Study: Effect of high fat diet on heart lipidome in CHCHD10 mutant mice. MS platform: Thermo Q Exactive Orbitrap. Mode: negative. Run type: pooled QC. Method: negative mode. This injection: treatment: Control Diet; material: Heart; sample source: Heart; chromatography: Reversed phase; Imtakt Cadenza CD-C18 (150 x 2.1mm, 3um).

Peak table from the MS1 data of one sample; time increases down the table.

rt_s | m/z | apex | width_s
1208 | 1538.114 | 1.9e5 | 11
1208 | 1529.203 | 1.9e5 | 8
1208 | 1496.104 | 1.4e5 | 8
1208 | 845.483 | 1.4e5 | 13
1208 | 767.606 | 1.4e5 | 16
1208 | 1474.116 | 1.1e5 | 8
1208 | 922.439 | 9.7e4 | 9
1208 | 481.162 | 9.4e4 | 13
1210 | 821.587 | 7.5e5 | 14
1210 | 1512.099 | 4.9e5 | 11
1210 | 1498.117 | 4.2e5 | 11
1210 | 828.518 | 4.1e5 | 13
1210 | 1516.128 | 3.1e5 | 13
1210 | 892.641 | 2.7e5 | 9
1210 | 1488.099 | 1.5e5 | 11
1210 | 894.484 | 1.2e5 | 11
1210 | 789.547 | 1.1e5 | 27
1210 | 1530.126 | 9.3e4 | 14
1211 | 908.638 | 9.3e5 | 13
1211 | 807.549 | 7.6e5 | 11
1211 | 1540.130 | 6.0e5 | 9
1211 | 868.644 | 3.6e5 | 13
1211 | 880.530 | 2.7e5 | 17
1211 | 1178.779 | 2.4e5 | 9
1211 | 745.094 | 2.2e5 | 13
1211 | 878.591 | 1.6e5 | 39
1211 | 744.035 | 1.2e5 | 13
1213 | 829.533 | 4.6e5 | 17
1213 | 807.596 | 3.4e5 | 6
1213 | 760.567 | 2.2e5 | 9
1213 | 931.491 | 2.2e5 | 13
1213 | 976.696 | 2.1e5 | 12
1213 | 820.548 | 1.9e5 | 16
1213 | 844.480 | 1.6e5 | 14
1213 | 824.618 | 9.4e4 | 16
1215 | 764.559 | 8.9e5 | 12
1215 | 714.545 | 7.6e5 | 11
1215 | 1584.189 | 1.9e5 | 13
1215 | 688.528 | 1.6e5 | 9
1216 | 1546.180 | 2.3e5 | 9
1216 | 607.542 | 1.0e5 | 23
1218 | 1586.951 | 6.2e5 | 11
1218 | 849.670 | 5.3e5 | 9
1218 | 698.549 | 3.1e5 | 9
1218 | 1152.762 | 2.9e5 | 11
1218 | 1369.856 | 2.8e5 | 11
1218 | 885.549 | 2.5e5 | 17
1218 | 838.632 | 1.5e5 | 12
1219 | 816.613 | 6.9e5 | 12
1219 | 1209.733 | 6.9e5 | 16
1219 | 910.654 | 6.8e5 | 14
1219 | 857.675 | 6.3e5 | 12
1219 | 914.610 | 4.8e5 | 11
1219 | 836.591 | 3.7e5 | 8
1219 | 863.613 | 3.6e5 | 9
1219 | 1517.210 | 2.8e5 | 8
1219 | 953.623 | 2.3e5 | 14
1219 | 952.627 | 2.2e5 | 11
1219 | 788.548 | 2.0e5 | 17
1219 | 1500.184 | 1.6e5 | 6
1219 | 1002.710 | 1.4e5 | 8
1219 | 793.598 | 1.4e5 | 8
1219 | 866.629 | 1.2e5 | 6
1219 | 754.620 | 1.1e5 | 5
1219 | 902.629 | 8.7e4 | 11
1221 | 231.931 | 6.2e5 | 45
1221 | 852.656 | 4.1e5 | 11
1221 | 757.617 | 3.6e5 | 9
1221 | 869.679 | 3.4e5 | 8
1221 | 868.607 | 3.3e5 | 11
1221 | 958.722 | 1.9e5 | 8
1221 | 602.891 | 1.7e5 | 15
1221 | 1235.745 | 1.7e5 | 23
1221 | 632.886 | 1.7e5 | 17
1221 | 736.566 | 1.6e5 | 8
1221 | 265.148 | 1.4e5 | 14
1221 | 326.187 | 1.4e5 | 31
1221 | 635.881 | 1.3e5 | 15
1221 | 340.203 | 1.2e5 | 9
1221 | 636.879 | 1.2e5 | 25
1221 | 716.557 | 1.1e5 | 11
1221 | 979.693 | 1.1e5 | 6
1221 | 1527.201 | 1.1e5 | 11
1221 | 898.582 | 8.8e4 | 12
1221 | 892.606 | 8.6e4 | 11
1221 | 1225.705 | 8.3e4 | 8
1222 | 838.559 | 7.2e5 | 17
1222 | 807.615 | 3.6e5 | 9
1222 | 1237.763 | 2.8e5 | 20
1222 | 1543.222 | 2.0e5 | 17
1222 | 957.654 | 1.7e5 | 12
1222 | 633.885 | 1.7e5 | 17
1222 | 312.172 | 1.3e5 | 28
1222 | 855.547 | 1.3e5 | 17
1222 | 824.579 | 1.1e5 | 22
1222 | 839.636 | 1.0e5 | 11
1222 | 624.532 | 1.0e5 | 9
1222 | 896.578 | 9.9e4 | 8
1222 | 600.897 | 8.2e4 | 8
1224 | 808.586 | 7.6e5 | 11
1224 | 906.546 | 1.1e5 | 9
1224 | 933.539 | 1.0e5 | 6
1224 | 874.646 | 9.4e4 | 20
1224 | 1548.135 | 8.5e4 | 9
1224 | 601.895 | 8.2e4 | 12
1225 | 826.641 | 5.3e5 | 11
1225 | 989.660 | 1.6e5 | 9
1225 | 1574.149 | 1.5e5 | 8
1225 | 1569.228 | 1.2e5 | 11
1225 | 1551.224 | 1.2e5 | 11
1225 | 1277.847 | 1.1e5 | 15
1225 | 603.893 | 9.0e4 | 11
1227 | 870.563 | 8.2e5 | 11
1227 | 740.560 | 2.8e5 | 11
1227 | 965.659 | 2.8e5 | 9
1227 | 894.661 | 2.5e5 | 12
1227 | 887.555 | 2.4e5 | 11
1227 | 783.635 | 2.3e5 | 12
1227 | 1577.237 | 2.1e5 | 8
1227 | 1583.162 | 2.0e5 | 11
1227 | 1550.147 | 1.8e5 | 9
1227 | 984.739 | 1.7e5 | 12
1227 | 1566.184 | 1.3e5 | 14
1227 | 1236.750 | 1.3e5 | 12
1227 | 908.533 | 1.0e5 | 8
1227 | 927.617 | 8.7e4 | 22
1227 | 961.674 | 8.6e4 | 9
1227 | 1217.778 | 8.4e4 | 15
1227 | 1572.129 | 8.2e4 | 11
1229 | 911.651 | 9.5e5 | 22
1229 | 872.639 | 7.4e5 | 18
1229 | 863.554 | 2.8e5 | 14
1229 | 841.572 | 2.1e5 | 11
1229 | 784.638 | 2.0e5 | 9
1229 | 914.553 | 1.6e5 | 17
1229 | 938.550 | 1.3e5 | 11
1229 | 980.639 | 1.0e5 | 15
1229 | 860.598 | 1.0e5 | 12
1230 | 868.644 | 4.7e5 | 12
1230 | 1344.118 | 2.1e5 | 8
1230 | 935.658 | 1.3e5 | 11
1230 | 1368.117 | 9.2e4 | 6
1232 | 774.581 | 1.7e5 | 12
1232 | 1240.783 | 1.3e5 | 17
1232 | 876.713 | 1.1e5 | 6
1233 | 724.519 | 7.5e5 | 9
1233 | 678.529 | 6.9e5 | 11
1233 | 751.621 | 6.7e5 | 11
1233 | 837.543 | 1.0e5 | 26
1233 | 742.417 | 9.2e4 | 6
1233 | 740.417 | 8.1e4 | 8
1235 | 564.535 | 6.3e5 | 11
1235 | 888.575 | 3.4e5 | 8
1235 | 934.655 | 1.8e5 | 11
1235 | 254.064 | 1.7e5 | 14
1235 | 979.635 | 1.3e5 | 19
1235 | 1201.766 | 9.2e4 | 9
1235 | 692.449 | 8.6e4 | 8
1235 | 585.514 | 8.5e4 | 6
1236 | 1016.726 | 1.0e6 | 11
1236 | 679.563 | 5.1e5 | 12
1236 | 595.542 | 4.3e5 | 9
1236 | 652.544 | 2.3e5 | 9
1236 | 1239.779 | 2.1e5 | 19
1236 | 790.576 | 2.1e5 | 8
1236 | 1137.735 | 1.2e5 | 8
1236 | 917.583 | 1.0e5 | 6
1236 | 1033.715 | 1.0e5 | 6
1236 | 380.271 | 9.5e4 | 14
1236 | 1084.712 | 9.2e4 | 8
1236 | 895.625 | 8.6e4 | 15
1238 | 662.573 | 9.6e5 | 12
1238 | 848.579 | 4.9e5 | 9
1238 | 762.603 | 4.1e5 | 9
1238 | 732.554 | 3.2e5 | 11
1238 | 872.579 | 3.0e5 | 9
1238 | 865.574 | 2.5e5 | 9
1238 | 1321.328 | 2.0e5 | 11
1238 | 712.566 | 1.8e5 | 9
1238 | 916.567 | 1.1e5 | 9
1238 | 843.591 | 1.1e5 | 8
1238 | 594.547 | 1.0e5 | 6
1238 | 918.626 | 1.0e5 | 11
1238 | 1338.319 | 9.1e4 | 6
1238 | 271.054 | 8.7e4 | 17
1238 | 768.432 | 8.5e4 | 6
1238 | 967.677 | 8.0e4 | 8
1239 | 590.550 | 5.9e5 | 9
1239 | 864.576 | 2.5e5 | 6
1239 | 826.559 | 2.2e5 | 9
1239 | 788.617 | 1.2e5 | 15
1239 | 944.705 | 1.1e5 | 9
1239 | 1388.141 | 8.8e4 | 5
1239 | 313.078 | 8.3e4 | 9
1241 | 822.601 | 9.5e5 | 15
1241 | 777.637 | 7.5e5 | 11
1241 | 877.629 | 3.7e5 | 18
1241 | 850.608 | 3.1e5 | 20
1241 | 936.669 | 2.9e5 | 11
1241 | 636.502 | 2.0e5 | 6
